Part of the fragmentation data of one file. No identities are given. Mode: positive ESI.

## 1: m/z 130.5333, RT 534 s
strong (>30%): 84.045
medium (5-30%): 68.953 79.000 88.005
weak (<5%): 85.048 115.964

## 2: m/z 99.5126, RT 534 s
strong (>30%): 56.050 71.050 72.045 80.974 81.070 82.065

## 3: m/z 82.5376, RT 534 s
strong (>30%): 55.055 61.258 61.472 78.121

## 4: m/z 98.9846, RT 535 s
strong (>30%): 98.985
weak (<5%): 53.039 56.966 71.050 80.974 87.005 95.879

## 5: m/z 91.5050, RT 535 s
strong (>30%): 65.040 73.085

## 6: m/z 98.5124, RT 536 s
strong (>30%): 56.966 77.999

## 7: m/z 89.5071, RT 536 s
strong (>30%): 72.045 72.081
weak (<5%): 77.999

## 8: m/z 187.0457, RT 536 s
strong (>30%): 146.020 164.029
medium (5-30%): 123.003 141.013 145.990 163.019 187.047
weak (<5%): 159.070

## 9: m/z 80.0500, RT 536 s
strong (>30%): 80.050
weak (<5%): 53.039

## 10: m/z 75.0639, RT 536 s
strong (>30%): 74.060
medium (5-30%): 75.064
weak (<5%): 74.097

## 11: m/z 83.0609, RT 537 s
strong (>30%): 56.050 83.061
medium (5-30%): 53.904 55.055

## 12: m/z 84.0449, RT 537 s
strong (>30%): 84.045
medium (5-30%): 56.050
weak (<5%): 55.055 74.020

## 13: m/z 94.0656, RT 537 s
strong (>30%): 62.025 71.030 94.066
medium (5-30%): 82.014
weak (<5%): 63.023 72.028

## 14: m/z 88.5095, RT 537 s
strong (>30%): 72.045
weak (<5%): 70.065

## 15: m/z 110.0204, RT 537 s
strong (>30%): 77.999 87.005
medium (5-30%): 88.005

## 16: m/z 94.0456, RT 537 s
strong (>30%): 62.025 71.030
medium (5-30%): 72.028 82.014

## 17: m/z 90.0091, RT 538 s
strong (>30%): 72.045 72.081
medium (5-30%): 78.000 87.004

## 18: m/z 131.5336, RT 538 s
strong (>30%): 86.097 88.005
medium (5-30%): 68.953 78.999 85.048 89.002 90.904 97.010 111.020 115.964
weak (<5%): 84.044 87.045

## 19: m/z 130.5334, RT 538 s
strong (>30%): 84.045
medium (5-30%): 68.953 88.005
weak (<5%): 78.999 85.048

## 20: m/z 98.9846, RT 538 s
strong (>30%): 98.984
weak (<5%): 56.966 77.999 87.005

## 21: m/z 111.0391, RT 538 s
strong (>30%): 77.999 87.005 88.005
medium (5-30%): 78.999 89.002
weak (<5%): 72.938

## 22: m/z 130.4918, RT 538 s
strong (>30%): 84.044
medium (5-30%): 68.953 88.004
weak (<5%): 85.048

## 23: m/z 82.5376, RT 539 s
strong (>30%): 55.055 61.790
medium (5-30%): 73.269

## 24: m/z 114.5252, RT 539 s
strong (>30%): 72.938
medium (5-30%): 90.948 91.001
weak (<5%): 69.070 79.055 81.997

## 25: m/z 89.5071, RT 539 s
strong (>30%): 72.045
medium (5-30%): 72.081 77.999
weak (<5%): 87.005

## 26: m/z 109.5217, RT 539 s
strong (>30%): 77.999 87.005
medium (5-30%): 77.002 86.007

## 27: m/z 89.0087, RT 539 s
strong (>30%): 72.045
medium (5-30%): 72.081
weak (<5%): 77.999

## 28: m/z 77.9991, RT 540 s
strong (>30%): 60.045 61.011 61.029 63.999 64.066
medium (5-30%): 61.424 70.066

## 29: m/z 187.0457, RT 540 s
strong (>30%): 146.020 164.030
medium (5-30%): 123.003 141.013 145.990 159.071 163.017 181.028 187.047

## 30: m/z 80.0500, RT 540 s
strong (>30%): 80.050
weak (<5%): 53.039

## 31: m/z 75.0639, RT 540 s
strong (>30%): 74.060
medium (5-30%): 75.064
weak (<5%): 74.097

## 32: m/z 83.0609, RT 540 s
strong (>30%): 55.055 56.050 83.061
medium (5-30%): 66.058

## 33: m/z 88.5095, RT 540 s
strong (>30%): 72.045
weak (<5%): 70.066

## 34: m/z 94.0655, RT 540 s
strong (>30%): 62.025 71.029 94.066
weak (<5%): 63.023 72.028 82.014

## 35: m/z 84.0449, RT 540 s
strong (>30%): 84.045
medium (5-30%): 56.050
weak (<5%): 55.055 75.941

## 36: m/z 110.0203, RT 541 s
strong (>30%): 77.999 87.005
medium (5-30%): 88.004

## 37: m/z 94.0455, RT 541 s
strong (>30%): 62.025 71.029
medium (5-30%): 72.028 82.014
weak (<5%): 63.023 67.055 71.074

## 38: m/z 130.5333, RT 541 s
strong (>30%): 84.045
medium (5-30%): 68.953 88.005
weak (<5%): 85.048

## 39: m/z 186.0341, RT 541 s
strong (>30%): 146.020 163.017 164.030 181.028
medium (5-30%): 121.008 123.003 126.055 139.018 141.013 145.008 145.990 159.071 186.035
weak (<5%): 140.071 163.037

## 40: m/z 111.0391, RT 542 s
strong (>30%): 77.999 87.005 88.005
medium (5-30%): 78.999 89.002
weak (<5%): 72.938

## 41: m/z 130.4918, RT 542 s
strong (>30%): 84.045
medium (5-30%): 68.953 88.005
weak (<5%): 85.048

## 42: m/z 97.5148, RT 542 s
strong (>30%): 56.966 77.999
medium (5-30%): 69.045 87.005

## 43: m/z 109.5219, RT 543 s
strong (>30%): 77.999 87.005
medium (5-30%): 77.002
weak (<5%): 86.007

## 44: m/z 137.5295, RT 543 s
strong (>30%): 94.040 110.035 119.036 126.973
medium (5-30%): 81.070 95.086

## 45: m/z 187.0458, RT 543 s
strong (>30%): 146.020 164.029
medium (5-30%): 123.003 141.013 145.990 159.070 163.019 181.028
weak (<5%): 121.008 187.047

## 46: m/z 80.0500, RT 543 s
strong (>30%): 80.050
weak (<5%): 53.039

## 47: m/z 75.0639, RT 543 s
strong (>30%): 74.060
medium (5-30%): 75.064
weak (<5%): 74.097

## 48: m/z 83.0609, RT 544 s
strong (>30%): 55.055 56.050 83.061

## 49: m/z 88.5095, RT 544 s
strong (>30%): 72.045

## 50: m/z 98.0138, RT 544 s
strong (>30%): 56.966 77.999 87.005
medium (5-30%): 70.066

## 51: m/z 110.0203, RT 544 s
strong (>30%): 77.999 87.005
weak (<5%): 88.005

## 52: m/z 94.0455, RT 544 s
strong (>30%): 62.025 71.029
medium (5-30%): 72.028 82.014

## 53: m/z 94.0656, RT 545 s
strong (>30%): 71.030 94.066
medium (5-30%): 62.025
weak (<5%): 63.023 67.055 71.074 72.029 82.014

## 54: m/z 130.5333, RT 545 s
strong (>30%): 84.045
medium (5-30%): 68.953 88.005
weak (<5%): 85.048

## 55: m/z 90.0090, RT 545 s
strong (>30%): 72.045 72.081
medium (5-30%): 72.938 77.999 87.005
weak (<5%): 73.048

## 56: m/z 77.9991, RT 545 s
strong (>30%): 51.023 53.039 60.045 61.012 61.029 63.998
medium (5-30%): 65.188

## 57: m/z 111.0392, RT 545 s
strong (>30%): 77.999 87.005 88.005
medium (5-30%): 78.999 89.002
weak (<5%): 72.938

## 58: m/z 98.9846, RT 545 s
strong (>30%): 98.984
medium (5-30%): 77.999
weak (<5%): 56.966 72.938 81.070 87.005

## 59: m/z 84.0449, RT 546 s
strong (>30%): 84.045
medium (5-30%): 56.050
weak (<5%): 55.055 60.888 65.959

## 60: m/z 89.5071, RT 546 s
strong (>30%): 72.045
medium (5-30%): 72.081 77.999 87.005
weak (<5%): 72.938

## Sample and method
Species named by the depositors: Rattus norvegicus
MS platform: Thermo Q Exactive HF-X Orbitrap
Method: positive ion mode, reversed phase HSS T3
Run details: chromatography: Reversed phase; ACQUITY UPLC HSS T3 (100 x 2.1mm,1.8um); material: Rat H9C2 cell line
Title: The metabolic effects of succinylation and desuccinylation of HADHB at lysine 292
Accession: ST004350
